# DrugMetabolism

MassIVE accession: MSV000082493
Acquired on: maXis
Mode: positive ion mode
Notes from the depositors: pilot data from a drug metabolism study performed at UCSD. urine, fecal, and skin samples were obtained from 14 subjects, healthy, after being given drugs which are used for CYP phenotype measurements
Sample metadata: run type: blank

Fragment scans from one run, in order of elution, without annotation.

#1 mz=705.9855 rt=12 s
Mass = 602.022,644.012,645.017,705.981
RelativeIntensity = 2.7,100.0,12.5,13.8

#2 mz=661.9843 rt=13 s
Mass = 386.843,470.821,524.917,549.849,564.857,585.487,602.043,622.036,659.986,661.985
RelativeIntensity = 10.3,9.2,8.4,13.2,10.3,9.7,9.7,22.4,100.0,18.7

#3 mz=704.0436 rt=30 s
Mass = 86.098,161.020,496.846,602.020,628.608,643.908,644.012,645.016,646.011,646.998
RelativeIntensity = 3.4,4.3,3.9,3.5,3.6,5.8,100.0,34.1,10.2,3.1

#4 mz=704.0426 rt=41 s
Mass = 457.974,565.118,571.784,583.024,602.874,644.008,645.013,646.003,687.031,701.995
RelativeIntensity = 2.7,4.1,3.9,3.0,2.8,100.0,33.5,4.3,3.9,3.2

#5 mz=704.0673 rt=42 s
Mass = 80.940,442.434,497.148,513.838,566.925,571.818,583.906,644.014,645.014,685.996
RelativeIntensity = 2.5,4.2,2.7,2.9,2.4,2.6,2.7,100.0,10.8,2.7

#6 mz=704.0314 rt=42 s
Mass = 84.079,205.915,330.935,608.901,622.023,643.844,643.964,644.011,645.008,646.010
RelativeIntensity = 2.8,3.1,2.8,2.8,2.7,3.2,13.7,100.0,11.7,3.8

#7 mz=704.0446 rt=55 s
Mass = 83.009,86.096,87.098,530.281,552.758,563.026,591.298,644.011,645.018,669.649
RelativeIntensity = 3.0,6.0,4.1,3.5,4.0,3.9,3.2,100.0,15.0,3.8

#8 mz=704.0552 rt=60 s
Mass = 86.096,482.929,644.012,645.015,646.027
RelativeIntensity = 2.8,2.3,100.0,12.6,9.6

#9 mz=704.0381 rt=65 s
Mass = 86.096,165.919,513.846,557.962,588.806,643.908,644.011,645.013,645.591,646.024
RelativeIntensity = 3.1,3.2,2.8,2.8,4.1,4.9,100.0,17.7,3.6,5.6

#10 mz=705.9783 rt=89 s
Mass = 90.979,316.868,434.880,439.173,447.844,643.813,644.010,645.012,646.019,684.700
RelativeIntensity = 2.7,2.9,2.4,2.6,2.7,3.2,100.0,10.9,5.5,2.6

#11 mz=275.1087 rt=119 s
Mass = 99.985,144.991,216.110,248.875,253.079,275.107
RelativeIntensity = 10.9,12.4,5.6,5.3,7.1,100.0

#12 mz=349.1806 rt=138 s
Mass = 161.017,185.060,216.864,234.771,242.950,300.913,315.183
RelativeIntensity = 73.6,94.1,55.9,70.6,88.3,64.7,100.0

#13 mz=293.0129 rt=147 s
Mass = 118.991,293.012
RelativeIntensity = 5.0,100.0

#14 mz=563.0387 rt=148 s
Mass = 83.020,271.026,292.939,293.013,294.019,295.010,311.032,326.996,331.222,519.990
RelativeIntensity = 5.2,3.8,5.0,100.0,13.3,9.2,12.8,3.7,5.7,3.8

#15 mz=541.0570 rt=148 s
Mass = 116.025,156.008,207.898,271.033,272.028,273.031,481.113,502.945,512.142,522.952
RelativeIntensity = 7.0,40.9,8.7,100.0,11.8,6.4,5.9,5.5,10.1,7.4

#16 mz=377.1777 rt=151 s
Mass = 107.044,177.899,190.969,192.003,198.938,199.987,262.864,308.983,357.367,377.178
RelativeIntensity = 10.0,8.4,9.0,9.7,9.4,10.0,10.3,12.3,12.6,100.0

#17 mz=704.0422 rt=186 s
Mass = 293.136,345.989,440.952,446.824,465.051,469.509,469.535,642.697,644.009,645.013
RelativeIntensity = 11.7,9.5,8.7,9.2,6.5,6.5,6.0,6.5,100.0,19.9

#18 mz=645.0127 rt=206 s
Mass = 352.886,353.901,397.001,451.044,458.893,488.900,490.891,521.824,540.667,619.991
RelativeIntensity = 61.2,49.0,49.0,100.0,44.9,44.9,49.0,57.1,53.1,83.7

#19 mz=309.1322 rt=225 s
Mass = 80.949,180.889,255.104,262.996,267.050,268.812,271.153,273.189,307.192,309.130
RelativeIntensity = 19.0,5.4,5.5,7.8,5.9,7.7,5.9,7.7,27.2,100.0

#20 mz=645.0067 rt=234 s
Mass = 133.967,141.091,380.912,452.887,501.169,525.389,555.754,559.123,571.968,645.007
RelativeIntensity = 25.0,30.4,25.0,60.8,27.2,29.3,29.3,31.5,23.9,100.0

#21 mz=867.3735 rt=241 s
Mass = 135.004,438.207,453.167,454.175,455.165,456.162,472.873,825.004,836.866,861.804
RelativeIntensity = 7.7,10.2,100.0,37.2,33.2,14.6,9.2,10.7,8.4,10.9

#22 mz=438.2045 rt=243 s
Mass = 101.058,211.096,341.244,343.799,346.012,377.275,377.775,433.917,436.203,438.199
RelativeIntensity = 6.2,8.4,10.0,12.3,9.7,13.3,11.0,10.0,6.5,100.0

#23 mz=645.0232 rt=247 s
Mass = 382.792,421.040,466.742,512.154,526.718,542.146,559.942,582.758,637.214,645.017
RelativeIntensity = 40.9,33.0,34.1,35.2,30.7,58.0,34.1,43.2,31.8,100.0

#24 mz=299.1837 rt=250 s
Mass = 85.100,144.910,152.972,178.893,179.143,253.178,254.176,256.140,280.222,299.185
RelativeIntensity = 10.0,15.9,9.4,12.7,9.4,17.4,12.4,5.9,5.0,100.0

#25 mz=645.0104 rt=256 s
Mass = 287.120,300.895,325.828,458.874,465.095,492.985,498.696,527.779,604.949,621.805
RelativeIntensity = 61.2,49.0,100.0,55.1,49.0,81.6,57.1,59.1,67.3,53.0

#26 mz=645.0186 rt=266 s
Mass = 230.942,253.913,294.923,356.858,463.213,529.756,545.265,590.135,618.949,645.025
RelativeIntensity = 25.2,24.4,21.3,30.7,22.0,29.9,27.6,25.2,25.2,100.0

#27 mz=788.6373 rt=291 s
Mass = 184.043,184.072,186.078,577.008,680.857,756.993,774.927,785.645,786.647,788.632
RelativeIntensity = 4.1,100.0,7.3,5.1,4.1,4.2,5.4,7.3,4.8,19.0

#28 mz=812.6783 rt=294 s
Mass = 184.073,185.078,327.271,332.096,427.086,454.849,584.539,764.810,810.597,812.667
RelativeIntensity = 100.0,11.7,6.9,6.9,8.0,6.9,7.4,7.4,24.5,13.0

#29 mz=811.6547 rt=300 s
Mass = 175.036,184.073,185.076,190.926,285.863,484.677,637.975,649.098,755.535,811.650
RelativeIntensity = 5.4,100.0,12.3,4.7,4.9,4.2,4.7,4.9,4.5,10.9

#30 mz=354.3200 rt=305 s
Mass = 89.042,95.015,117.073,190.063,251.244,313.296,331.304,349.309,352.329,354.324
RelativeIntensity = 13.0,18.4,22.3,13.5,13.2,34.7,100.0,13.2,13.5,63.2

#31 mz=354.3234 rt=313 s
Mass = 75.027,77.008,99.061,117.071,131.089,295.284,313.263,313.293,314.288,331.303
RelativeIntensity = 7.9,10.0,17.2,7.5,14.9,14.4,8.4,35.4,8.4,100.0

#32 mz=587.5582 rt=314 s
Mass = 90.978,103.077,183.193,299.141,361.829,386.185,411.182,518.664,585.495,586.051
RelativeIntensity = 80.5,87.8,80.5,75.6,90.2,100.0,92.7,82.9,80.5,95.1

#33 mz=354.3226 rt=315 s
Mass = 85.046,95.015,129.074,131.087,147.087,313.292,314.294,331.303,332.306,354.322
RelativeIntensity = 13.0,15.5,23.6,26.4,19.7,16.2,17.8,100.0,31.5,24.8

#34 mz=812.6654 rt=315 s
Mass = 184.028,184.074,185.076,264.204,314.794,627.543,751.529,808.597,810.598,812.656
RelativeIntensity = 7.1,100.0,10.4,4.3,4.3,5.2,11.2,4.6,30.0,12.7

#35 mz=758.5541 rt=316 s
Mass = 124.994,164.036,184.074,330.814,344.897,359.129,373.318,468.098,572.273,739.079
RelativeIntensity = 4.7,4.1,100.0,4.2,4.7,4.0,5.1,5.2,5.4,5.1

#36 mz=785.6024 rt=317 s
Mass = 184.072,185.074,186.080,334.784,383.758,480.058,503.361,530.713,569.427,782.570
RelativeIntensity = 100.0,5.5,2.9,2.3,2.5,2.9,3.3,2.9,2.5,3.8

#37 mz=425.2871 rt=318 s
Mass = 207.057,207.079,220.101,252.875,303.892,339.198,413.759,425.288
RelativeIntensity = 4.9,3.6,5.8,7.9,5.1,6.9,7.9,100.0

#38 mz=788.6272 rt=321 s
Mass = 125.000,184.074,185.076,437.189,784.577,785.599,785.652,786.601,786.653,788.617
RelativeIntensity = 3.3,100.0,10.0,3.0,3.7,3.1,10.3,9.1,5.5,45.7

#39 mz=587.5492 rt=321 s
Mass = 184.072,184.893,192.852,300.140,354.752,463.014,521.442,544.364,584.562,587.550
RelativeIntensity = 8.9,9.2,10.2,8.6,14.2,7.9,10.6,12.5,11.2,100.0

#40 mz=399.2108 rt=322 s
Mass = 80.949,117.962,156.137,200.050,317.154,378.999,379.171,379.312,387.011,399.212
RelativeIntensity = 8.9,9.7,7.6,8.4,10.7,9.1,7.3,7.0,10.4,100.0

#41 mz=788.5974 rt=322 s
Mass = 184.073,185.076,784.584,785.647,786.606,786.666
RelativeIntensity = 100.0,5.0,2.9,4.1,5.1,4.1

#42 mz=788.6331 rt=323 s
Mass = 104.109,125.000,184.073,185.074,262.263,721.670,784.577,785.610,785.660,786.682
RelativeIntensity = 2.1,5.7,100.0,6.0,2.2,2.2,4.0,2.5,5.9,5.1

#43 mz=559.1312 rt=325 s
Mass = 227.043,284.815,288.010,301.211,347.801,357.057,373.096,442.306,471.285,559.130
RelativeIntensity = 4.8,6.6,5.4,19.8,7.2,5.0,5.6,4.8,5.2,100.0

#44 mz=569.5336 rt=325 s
Mass = 283.280,311.285,311.306,317.252,401.142,529.282,551.516,566.580,567.333,569.536
RelativeIntensity = 13.2,8.0,6.7,8.9,6.5,7.0,10.7,8.5,5.8,100.0

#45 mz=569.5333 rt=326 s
Mass = 138.965,223.089,311.299,328.349,430.850,513.381,524.167,551.516,566.565,569.531
RelativeIntensity = 3.3,3.7,5.2,3.7,3.5,4.6,3.4,9.8,7.7,100.0

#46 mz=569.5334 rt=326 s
Mass = 184.893,277.125,282.297,302.236,309.331,310.336,551.530,566.570,567.298,569.535
RelativeIntensity = 9.4,8.6,21.2,10.0,8.6,9.0,17.8,9.8,9.2,100.0

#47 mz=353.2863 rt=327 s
Mass = 77.004,97.100,218.920,294.151,295.290,313.285,314.291,331.298,332.313,349.325
RelativeIntensity = 19.5,12.5,16.1,11.9,32.9,22.1,17.8,100.0,12.5,13.0

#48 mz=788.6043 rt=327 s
Mass = 184.073,505.260,784.587,785.594,785.655,786.602
RelativeIntensity = 100.0,2.2,6.2,2.5,2.8,8.0

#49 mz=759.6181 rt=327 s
Mass = 184.073,185.056,185.079,375.279,384.849,403.724,534.586,615.855,739.045,757.608
RelativeIntensity = 100.0,4.2,10.0,3.2,3.2,3.4,3.6,4.3,3.5,8.3

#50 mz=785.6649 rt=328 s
Mass = 104.105,124.997,178.925,184.029,184.072,185.074,186.079,200.858,210.091,785.656
RelativeIntensity = 2.7,2.6,2.8,2.2,100.0,6.3,4.3,2.2,2.4,3.7

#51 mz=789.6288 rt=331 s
Mass = 184.073,185.072,186.081,785.594,786.605,786.645,787.623,789.627
RelativeIntensity = 100.0,3.4,2.0,2.3,4.2,2.7,4.8,16.7

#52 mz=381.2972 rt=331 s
Mass = 86.060,101.059,111.115,211.085,322.324,327.305,338.345,339.348,350.235,381.301
RelativeIntensity = 3.4,5.1,3.9,3.9,5.6,2.7,6.7,5.8,2.2,100.0

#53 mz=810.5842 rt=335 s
Mass = 146.982,184.073,185.078,186.079,627.519,748.564,751.524,752.508,752.562,808.584
RelativeIntensity = 4.5,100.0,7.2,4.2,4.1,2.8,9.5,2.9,2.9,4.4

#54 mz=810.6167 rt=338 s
Mass = 115.961,124.988,184.073,185.078,302.835,457.736,627.554,751.541,807.570,808.614
RelativeIntensity = 2.7,3.7,100.0,7.5,2.7,2.9,3.3,2.9,6.3,3.5

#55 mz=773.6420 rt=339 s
Mass = 86.096,120.085,124.022,184.072,287.979,372.711,628.455,732.908,769.616,773.646
RelativeIntensity = 18.7,9.4,9.6,100.0,9.4,8.2,9.1,10.8,9.1,19.4

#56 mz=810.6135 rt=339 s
Mass = 184.072,185.077,186.075,187.087,524.365,641.905,752.531,807.607,808.298,810.604
RelativeIntensity = 100.0,3.9,3.6,3.1,2.8,2.7,2.9,3.1,2.7,44.5

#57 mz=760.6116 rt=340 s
Mass = 80.948,184.073,377.152,617.951,647.544,757.561,757.614,758.442,758.578,758.635
RelativeIntensity = 3.1,100.0,3.8,4.1,3.1,3.8,5.2,3.1,13.8,10.0

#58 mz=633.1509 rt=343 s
Mass = 80.948,223.068,266.994,356.071,357.070,371.100,373.104,448.122,495.873,633.153
RelativeIntensity = 3.1,3.3,5.5,5.5,5.2,3.7,5.7,4.0,3.1,100.0

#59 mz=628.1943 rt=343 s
Mass = 223.062,225.039,266.997,281.048,355.070,356.070,357.064,371.100,373.104,445.118
RelativeIntensity = 25.6,25.6,38.4,40.1,100.0,24.7,34.9,84.3,37.5,29.1

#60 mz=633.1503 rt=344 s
Mass = 223.064,299.077,356.075,357.070,372.103,373.099,431.094,446.125,447.120,633.151
RelativeIntensity = 9.1,4.0,4.5,5.5,11.7,13.0,3.3,5.7,4.0,100.0
